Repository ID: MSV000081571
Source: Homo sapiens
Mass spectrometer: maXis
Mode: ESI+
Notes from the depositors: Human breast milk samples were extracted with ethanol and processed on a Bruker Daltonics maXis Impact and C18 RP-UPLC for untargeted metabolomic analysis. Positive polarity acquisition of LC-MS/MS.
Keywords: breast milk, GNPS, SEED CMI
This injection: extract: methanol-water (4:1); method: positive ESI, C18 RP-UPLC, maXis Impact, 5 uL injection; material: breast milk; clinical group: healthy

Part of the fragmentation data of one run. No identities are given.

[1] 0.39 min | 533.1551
362.0956 : 100.0, 272.0648 : 53.0, 191.0380 : 40.0, 353.0895 : 39.1, 263.0600 : 30.2, 200.0432 : 23.0
281.0707 : 19.9, 182.0336 : 18.8, 321.0507 : 13.5, 279.0370 : 11.4

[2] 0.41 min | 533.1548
362.0959 : 100.0, 191.0388 : 53.4, 353.0914 : 46.1, 272.0645 : 42.4, 263.0598 : 31.2, 200.0438 : 29.7
281.0692 : 24.3, 321.0490 : 19.1, 182.0329 : 16.8, 344.0858 : 15.3

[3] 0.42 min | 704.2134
365.1052 : 100.0, 362.0965 : 42.2, 163.0598 : 15.0, 366.1087 : 6.2, 353.0919 : 5.8, 325.1125 : 5.5
145.0490 : 4.1

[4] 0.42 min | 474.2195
132.1012 : 100.0, 86.0960 : 39.3, 127.0374 : 11.2, 134.0458 : 11.1, 132.0732 : 9.3, 145.0466 : 7.0
261.0275 : 5.3, 146.0511 : 4.7, 191.0472 : 4.6, 280.0950 : 4.3

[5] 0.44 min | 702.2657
362.0966 : 100.0, 163.0595 : 42.4, 353.0915 : 16.1, 325.1138 : 15.9, 365.1043 : 12.0, 145.0495 : 11.4
272.0656 : 6.6, 363.0983 : 6.3, 281.0688 : 5.8, 343.1220 : 5.7

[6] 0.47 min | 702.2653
362.0959 : 100.0, 163.0594 : 41.4, 145.0489 : 14.6, 353.0910 : 12.7, 325.1111 : 12.0, 365.1051 : 11.8
281.0705 : 7.1, 272.0643 : 5.1, 363.0991 : 4.8, 263.0590 : 4.1

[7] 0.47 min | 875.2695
362.0961 : 100.0, 533.1525 : 12.5, 363.1002 : 10.1, 533.6548 : 5.1

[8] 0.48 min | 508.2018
120.0802 : 100.0, 166.0858 : 76.1, 365.1064 : 34.3, 149.0601 : 13.1, 163.0583 : 9.0, 167.0914 : 9.0
353.0857 : 8.6, 131.0467 : 7.5, 264.0648 : 7.3, 337.0923 : 6.6

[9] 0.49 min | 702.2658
362.0972 : 100.0, 163.0596 : 37.6, 325.1127 : 16.5, 365.1041 : 16.0, 353.0921 : 14.6, 145.0483 : 13.9
272.0661 : 6.9, 363.0980 : 6.7, 281.0710 : 5.7, 343.1257 : 5.1

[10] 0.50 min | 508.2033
120.0799 : 100.0, 166.0861 : 70.2, 365.1054 : 25.3, 149.0593 : 12.1, 131.0485 : 9.7, 145.0517 : 8.8
279.0348 : 8.1, 121.0824 : 7.8, 163.0593 : 6.8, 362.0982 : 5.9

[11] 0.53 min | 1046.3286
362.0962 : 100.0, 533.1528 : 43.3, 533.6557 : 14.2, 365.1053 : 10.0, 325.1118 : 9.1, 363.0987 : 9.1
534.1538 : 5.7, 343.1239 : 4.8

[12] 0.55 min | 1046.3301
362.0962 : 100.0, 533.1550 : 37.3, 365.1047 : 14.6, 533.6569 : 11.2, 534.1570 : 9.7, 363.0956 : 9.0
163.0589 : 7.5, 325.1137 : 6.0

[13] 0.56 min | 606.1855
362.0961 : 100.0, 435.1267 : 52.2, 353.0922 : 50.0, 272.0640 : 33.7, 191.0374 : 26.7, 263.0539 : 26.7
200.0461 : 17.2, 264.0699 : 16.6, 281.0734 : 15.0, 363.0978 : 13.5

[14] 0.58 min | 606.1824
362.0968 : 100.0, 435.1270 : 59.1, 272.0692 : 41.7, 353.0889 : 29.7, 263.0631 : 27.3, 191.0369 : 25.4
264.0695 : 22.4, 281.0662 : 17.5, 182.0321 : 13.3, 345.0913 : 10.4

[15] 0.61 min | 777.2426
435.1257 : 100.0, 362.0964 : 55.3, 433.0196 : 11.4, 272.0678 : 10.2, 436.1250 : 9.4, 353.0897 : 8.5
363.1082 : 8.0, 264.0691 : 5.6, 345.0949 : 5.5, 435.0249 : 5.3

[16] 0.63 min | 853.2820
511.1648 : 100.0, 204.0863 : 24.1, 365.1040 : 21.7, 512.1683 : 21.2, 366.1386 : 13.0, 508.1508 : 5.4
362.0988 : 5.3, 435.1209 : 4.7, 513.1858 : 4.2

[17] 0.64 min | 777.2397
435.1270 : 100.0, 362.0982 : 58.8, 433.0152 : 12.5, 353.0945 : 12.2, 363.0958 : 8.9, 436.1272 : 8.8
277.0088 : 8.8, 272.0657 : 7.6, 397.0415 : 5.7, 263.0596 : 5.2

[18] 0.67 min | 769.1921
483.0993 : 100.0, 603.1487 : 50.9, 279.0424 : 43.8, 427.0794 : 42.7, 321.0507 : 38.7, 484.1041 : 29.5
362.0955 : 21.7, 261.0284 : 21.6, 622.0267 : 16.8, 280.0429 : 16.5

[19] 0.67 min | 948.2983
435.1270 : 100.0, 362.0967 : 29.6, 606.1917 : 22.3, 436.1262 : 12.4, 606.6877 : 9.2, 426.1223 : 6.3
533.6440 : 5.8, 365.1139 : 5.0, 363.1076 : 4.8, 437.1351 : 4.6

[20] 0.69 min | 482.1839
140.0668 : 100.0, 141.0751 : 17.5, 261.0265 : 10.8, 276.9959 : 9.0, 207.0217 : 8.5, 293.0536 : 8.5
183.0189 : 6.6, 239.0050 : 6.6, 272.0580 : 6.5, 278.0456 : 6.4

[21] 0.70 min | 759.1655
483.1054 : 100.0, 321.0512 : 80.2, 417.0459 : 50.8, 603.1465 : 46.5, 279.0379 : 41.6, 435.0570 : 39.7
393.0707 : 20.1, 261.0282 : 17.2, 437.0599 : 16.6, 280.0383 : 15.7

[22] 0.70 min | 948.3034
435.1249 : 100.0, 362.1027 : 45.5, 365.1010 : 14.7, 533.1491 : 13.9, 603.1794 : 11.8, 606.6671 : 11.4
606.1835 : 9.7, 607.7036 : 6.3, 303.0217 : 5.7, 571.6219 : 5.7

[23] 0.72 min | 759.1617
483.1003 : 100.0, 279.0400 : 52.3, 321.0486 : 48.1, 435.0634 : 41.2, 603.1427 : 31.7, 417.0432 : 28.0
261.0288 : 25.7, 604.1517 : 21.9, 437.0529 : 16.8, 419.0537 : 11.9

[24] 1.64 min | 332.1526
149.0595 : 100.0, 105.0319 : 43.8, 150.0615 : 18.1, 265.1442 : 13.0, 295.1978 : 11.5, 247.0805 : 9.6
202.9152 : 8.4, 195.0072 : 8.1, 219.9577 : 7.3, 259.9644 : 7.3

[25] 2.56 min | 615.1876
337.1039 : 100.0, 338.1066 : 25.9, 301.0724 : 18.6, 302.0705 : 7.3

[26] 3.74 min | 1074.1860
286.1741 : 100.0, 211.1436 : 19.8, 183.1485 : 16.9, 258.1154 : 11.2, 979.4528 : 9.4, 899.5032 : 9.2
287.1793 : 8.5, 797.3403 : 8.1, 668.3168 : 8.0, 653.7655 : 7.7

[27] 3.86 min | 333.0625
149.0587 : 100.0, 333.0652 : 60.3, 105.0329 : 32.4, 331.2151 : 21.2, 261.9810 : 7.6, 314.2015 : 7.4
194.0246 : 7.3, 150.0616 : 7.0, 189.9605 : 6.9, 291.1477 : 6.6

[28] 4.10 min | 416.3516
416.3560 : 100.0, 399.0754 : 12.6, 250.8969 : 10.1, 229.0744 : 8.9, 149.0588 : 8.7, 200.1414 : 8.3
278.9335 : 8.3, 215.0329 : 7.9, 262.1038 : 7.9, 375.9741 : 7.7

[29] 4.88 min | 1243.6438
226.1177 : 100.0, 410.2401 : 65.8, 211.1454 : 54.0, 473.2396 : 53.5, 437.2202 : 47.8, 584.3032 : 46.9
578.2990 : 46.8, 244.1654 : 43.1, 453.2460 : 42.5, 318.1449 : 41.8

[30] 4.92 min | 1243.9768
226.1171 : 100.0, 453.2461 : 55.3, 340.1646 : 48.1, 227.1014 : 40.4, 318.1451 : 40.4, 211.1440 : 38.4
410.2370 : 34.1, 268.1622 : 33.1, 889.5455 : 32.7, 683.3641 : 31.9

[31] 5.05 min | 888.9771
226.1194 : 100.0, 183.1490 : 60.3, 198.1235 : 39.7, 211.1447 : 37.0, 169.1315 : 28.0, 115.0839 : 25.5
120.0789 : 25.5, 227.1006 : 24.7, 323.1704 : 24.5, 598.3066 : 22.8

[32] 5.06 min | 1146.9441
226.1180 : 100.0, 624.3663 : 30.7, 436.2516 : 30.3, 323.1748 : 23.5, 183.1484 : 21.7, 437.2531 : 19.1
453.2449 : 19.1, 227.1372 : 18.1, 309.1497 : 18.0, 318.1411 : 18.0

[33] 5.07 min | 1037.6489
226.1166 : 100.0, 211.1455 : 40.4, 183.1490 : 35.3, 198.1219 : 25.5, 323.1671 : 19.5, 410.2354 : 18.3
453.2429 : 16.7, 533.3096 : 16.4, 436.2494 : 16.0, 227.1231 : 14.1

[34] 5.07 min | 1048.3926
226.1186 : 100.0, 183.1478 : 44.2, 436.2590 : 43.0, 323.1691 : 42.5, 354.1792 : 34.7, 211.1438 : 32.0
511.2838 : 28.6, 198.1241 : 28.1, 110.0702 : 21.6, 624.3754 : 20.7

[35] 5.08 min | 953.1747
226.1194 : 100.0, 183.1493 : 49.6, 211.1438 : 43.4, 323.1707 : 23.6, 115.0853 : 20.7, 325.1855 : 20.2
624.3662 : 19.3, 354.1816 : 18.6, 511.2946 : 18.3, 226.1535 : 15.2

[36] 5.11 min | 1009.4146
226.1169 : 100.0, 211.1431 : 40.2, 183.1478 : 31.7, 323.1735 : 29.6, 198.1217 : 24.7, 341.1834 : 18.9
212.1441 : 15.3, 227.1041 : 14.9, 339.2024 : 14.5, 245.1303 : 14.1

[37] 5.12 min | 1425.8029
436.2538 : 100.0, 226.1183 : 98.2, 211.1432 : 34.5, 511.2834 : 32.6, 624.3744 : 31.2, 323.1675 : 31.2
408.2612 : 28.2, 183.1489 : 28.1, 598.3006 : 27.6, 640.3729 : 23.8

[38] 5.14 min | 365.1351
237.0999 : 100.0, 219.0874 : 27.4, 238.1015 : 24.0, 255.1119 : 13.0, 335.2772 : 8.7, 305.1018 : 8.5
183.0673 : 7.8, 239.0193 : 7.7, 243.0928 : 7.7, 117.0114 : 7.6

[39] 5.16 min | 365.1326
237.1019 : 100.0, 219.0889 : 20.6, 183.0639 : 8.6, 239.1049 : 7.9, 201.0758 : 7.5, 238.1047 : 7.4
212.9730 : 6.7, 252.0682 : 6.3, 255.1076 : 6.3, 220.0222 : 6.2

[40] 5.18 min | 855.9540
226.1195 : 100.0, 183.1480 : 64.6, 211.1443 : 61.9, 323.1741 : 39.0, 198.1248 : 33.7, 453.2491 : 29.9
354.1787 : 29.1, 245.1269 : 28.2, 217.1327 : 26.7, 511.2870 : 24.7

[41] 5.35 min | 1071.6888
226.1197 : 100.0, 211.1452 : 52.4, 183.1476 : 26.5, 198.1201 : 24.2, 327.1680 : 20.8, 624.3680 : 19.5
226.1526 : 19.4, 227.1247 : 18.3, 436.2608 : 17.3, 598.2979 : 17.3

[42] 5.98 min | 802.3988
337.2726 : 100.0, 556.3000 : 57.0, 338.2805 : 28.5, 557.3102 : 27.0, 538.2950 : 18.8, 152.0705 : 12.1
122.0606 : 12.1, 220.0373 : 11.2, 586.3030 : 9.9, 188.0916 : 7.8

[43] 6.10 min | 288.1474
265.1302 : 100.0, 247.1215 : 49.6, 229.1116 : 18.4, 248.1217 : 12.5, 283.1407 : 7.4

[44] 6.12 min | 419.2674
265.1320 : 100.0, 247.1222 : 53.0, 229.1105 : 18.1, 266.1344 : 11.9, 283.1429 : 11.7, 211.0983 : 10.6
248.1253 : 5.0

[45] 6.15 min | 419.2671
265.1317 : 100.0, 247.1207 : 41.5, 229.1122 : 14.8, 283.1434 : 10.7, 211.1019 : 8.5, 266.1355 : 6.9

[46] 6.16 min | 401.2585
265.1333 : 100.0, 247.1214 : 79.9, 229.1116 : 29.4, 283.1404 : 14.4, 211.1006 : 12.1, 247.0886 : 6.8
230.1125 : 6.6, 266.1328 : 6.5, 212.1009 : 6.3, 149.0137 : 6.0

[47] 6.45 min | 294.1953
275.1528 : 100.0, 257.1391 : 62.7, 167.0231 : 39.7, 149.0119 : 25.5, 239.1309 : 24.5, 223.0484 : 24.1
130.9989 : 23.0, 112.9896 : 13.4, 276.1539 : 12.4, 109.0999 : 9.1

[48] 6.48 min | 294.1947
275.1522 : 100.0, 167.0201 : 37.0, 149.0108 : 36.7, 131.0014 : 25.5, 257.1436 : 19.3, 239.1285 : 12.7
185.0322 : 11.0, 223.0513 : 7.7, 258.1437 : 7.3, 277.1553 : 6.5

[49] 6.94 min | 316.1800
275.1530 : 100.0, 293.1631 : 55.5, 257.1393 : 24.4, 271.0987 : 15.5, 239.1313 : 15.2, 149.0598 : 12.6
105.0339 : 12.2, 276.1503 : 8.2, 294.1659 : 8.0, 311.1734 : 6.9

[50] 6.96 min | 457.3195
275.1520 : 100.0, 293.1626 : 48.0, 257.1415 : 21.3, 239.1316 : 13.8, 276.1554 : 11.8, 311.1738 : 6.5
294.1660 : 6.1, 277.1854 : 4.5

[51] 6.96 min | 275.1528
275.1525 : 100.0, 257.1433 : 23.6, 239.1335 : 21.3, 240.1322 : 2.9, 258.1437 : 2.6, 205.0750 : 1.6
223.1623 : 1.4, 259.1716 : 1.3, 159.0380 : 1.3, 187.0260 : 1.2

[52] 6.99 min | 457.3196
275.1521 : 100.0, 293.1631 : 48.0, 257.1434 : 18.6, 239.1324 : 13.9, 276.1568 : 11.7, 311.1752 : 7.0
294.1661 : 6.9, 277.1859 : 6.4, 258.1458 : 5.1

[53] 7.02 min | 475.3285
275.1528 : 100.0, 293.1645 : 55.7, 257.1403 : 25.6, 276.1572 : 17.2, 239.1297 : 8.7, 294.1717 : 7.3
311.1774 : 4.7, 240.1355 : 4.3

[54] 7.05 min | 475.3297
275.1531 : 100.0, 293.1635 : 33.6, 257.1424 : 15.1, 276.1585 : 11.5, 239.1319 : 7.2, 294.1634 : 6.8
311.1719 : 6.5, 258.1480 : 5.2

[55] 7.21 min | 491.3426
301.1710 : 100.0, 283.1555 : 70.4, 265.1450 : 13.7, 302.1720 : 10.3, 303.1846 : 9.7, 301.2304 : 9.1
284.1588 : 7.9, 226.0953 : 7.1, 332.0867 : 6.6, 220.8816 : 6.4

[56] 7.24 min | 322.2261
303.1846 : 100.0, 167.0221 : 46.5, 285.1716 : 30.1, 131.0012 : 29.0, 267.1672 : 23.3, 149.0118 : 20.8
223.0466 : 15.2, 95.0867 : 11.2, 304.1841 : 9.9, 286.1753 : 9.6

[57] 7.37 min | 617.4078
315.1622 : 100.0, 333.1712 : 48.2, 316.1659 : 15.8, 334.1822 : 14.7, 335.1791 : 11.2, 540.0142 : 11.1
303.1863 : 6.8, 317.1664 : 6.5, 358.2314 : 6.3, 331.1297 : 6.0

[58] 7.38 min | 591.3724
315.1611 : 100.0, 333.1754 : 47.4, 316.1616 : 19.5, 317.1662 : 9.8, 334.1800 : 8.6, 293.2281 : 5.4
311.1833 : 4.8, 336.1927 : 4.3, 267.0254 : 4.3, 227.0403 : 4.2

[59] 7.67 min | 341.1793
341.1794 : 100.0, 229.0741 : 15.8, 267.0943 : 9.5, 215.0562 : 8.1, 205.0567 : 7.9, 241.0763 : 7.6
201.0448 : 6.9, 183.0309 : 6.8, 202.0497 : 6.2, 165.0244 : 5.9

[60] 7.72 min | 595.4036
335.1888 : 100.0, 317.1789 : 79.6, 336.1937 : 20.7, 318.1837 : 12.7

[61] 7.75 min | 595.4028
335.1883 : 100.0, 317.1779 : 69.2, 336.1938 : 21.5, 318.1808 : 13.9, 337.2008 : 4.6

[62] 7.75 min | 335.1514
317.1823 : 100.0, 189.0060 : 37.7, 156.9789 : 22.7, 146.9951 : 22.2, 174.9890 : 21.9, 318.1777 : 18.3
167.9709 : 16.3, 225.0388 : 15.2, 131.0007 : 14.5, 149.0118 : 14.0

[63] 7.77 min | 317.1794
317.1784 : 100.0, 149.0612 : 88.4, 165.0094 : 68.0, 105.0328 : 60.3, 150.0619 : 32.8, 285.1408 : 22.2
279.2338 : 18.3, 175.0297 : 17.9, 160.0294 : 16.4, 245.1034 : 16.1

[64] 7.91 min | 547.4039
311.1895 : 100.0, 329.1998 : 88.3, 293.1794 : 28.8, 312.1926 : 19.5, 330.2017 : 14.7, 294.1831 : 4.3

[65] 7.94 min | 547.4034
311.1916 : 100.0, 329.1993 : 57.3, 293.1786 : 34.9, 331.2143 : 24.5, 330.2026 : 23.4, 312.1944 : 17.2
353.2650 : 9.6, 367.1945 : 6.6, 329.2458 : 5.7, 214.0999 : 5.6

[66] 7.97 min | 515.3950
331.2152 : 100.0, 223.0476 : 85.5, 350.2563 : 63.0, 387.2385 : 54.9, 231.1420 : 51.3, 313.2063 : 44.1
350.7588 : 35.1, 167.0214 : 31.8, 149.0121 : 27.2, 295.1934 : 25.6

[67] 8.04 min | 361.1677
343.1927 : 100.0, 140.9847 : 30.1, 189.0066 : 25.6, 185.0118 : 25.4, 157.0131 : 25.0, 169.0140 : 23.2
211.0259 : 23.2, 142.9816 : 20.4, 344.1920 : 18.2, 154.9987 : 16.8

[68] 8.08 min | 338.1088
189.0056 : 100.0, 185.0077 : 84.5, 319.1952 : 81.4, 174.9900 : 71.8, 140.9836 : 54.2, 130.9994 : 51.0
169.0159 : 37.9, 211.0252 : 32.9, 167.0354 : 32.2, 154.9964 : 31.9

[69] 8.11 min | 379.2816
379.2823 : 100.0, 189.0050 : 20.9, 174.9875 : 19.0, 232.0715 : 11.2, 172.9908 : 10.1, 337.2113 : 9.1
155.9650 : 9.0, 183.0278 : 8.9, 337.1769 : 8.9, 335.1469 : 8.8

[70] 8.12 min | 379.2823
379.2844 : 100.0, 319.1960 : 17.3, 191.0054 : 14.7, 337.2026 : 14.2, 183.0274 : 13.4, 174.9876 : 11.2
339.2232 : 10.5, 229.0358 : 10.4, 165.0206 : 10.2, 355.2122 : 9.0

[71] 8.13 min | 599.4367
337.2052 : 100.0, 319.1943 : 20.9, 355.2162 : 19.3, 338.2092 : 15.9, 356.2175 : 4.4

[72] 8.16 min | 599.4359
337.2050 : 100.0, 355.2151 : 23.4, 319.1934 : 17.4, 338.2076 : 16.0

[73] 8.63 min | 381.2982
185.0120 : 100.0, 189.0052 : 86.0, 174.9893 : 72.9, 170.9970 : 56.1, 130.9994 : 51.7, 199.0284 : 49.8
203.0192 : 41.7, 181.0494 : 30.9, 140.9860 : 30.4, 153.0216 : 30.3

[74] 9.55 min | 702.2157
355.0695 : 100.0, 299.0626 : 72.0, 359.0290 : 49.8, 225.0451 : 47.4, 223.0639 : 46.2, 184.0730 : 43.3
356.0717 : 37.4, 167.0545 : 34.1, 371.1017 : 28.8, 285.0100 : 24.4

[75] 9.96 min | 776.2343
355.0702 : 100.0, 223.0649 : 44.0, 299.0644 : 42.5, 359.0300 : 36.5, 356.0731 : 29.3, 357.0677 : 26.1
371.1025 : 25.8, 429.0886 : 20.6, 225.0428 : 18.0, 285.0087 : 17.3

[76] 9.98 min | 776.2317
355.0690 : 100.0, 299.0641 : 72.1, 285.0103 : 65.8, 359.0274 : 58.5, 356.0687 : 53.1, 223.0639 : 28.0
429.0885 : 27.2, 167.0535 : 26.2, 300.0622 : 20.8, 360.0278 : 20.4

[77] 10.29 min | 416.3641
151.0766 : 100.0, 416.3635 : 39.8, 191.1084 : 16.2, 150.0684 : 15.2, 148.0811 : 8.8, 337.0811 : 8.1
139.1187 : 7.8, 122.0669 : 7.1, 135.0840 : 6.8, 371.2419 : 6.6

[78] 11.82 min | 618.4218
558.0311 : 100.0, 540.0010 : 77.1, 248.2096 : 54.8, 245.9290 : 50.7, 99.9905 : 47.5, 393.9622 : 47.5
205.1072 : 44.3, 133.9770 : 41.6, 413.9771 : 39.7, 279.0002 : 39.3

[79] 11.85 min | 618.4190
540.0043 : 100.0, 309.9719 : 60.2, 177.1161 : 40.1, 558.0198 : 35.9, 149.9683 : 30.7, 396.0096 : 29.8
596.0470 : 28.0, 571.5494 : 27.3, 511.9524 : 24.6, 331.0396 : 23.4

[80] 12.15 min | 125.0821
125.0823 : 100.0, 123.0918 : 85.4, 108.0580 : 20.2, 83.0559 : 19.3
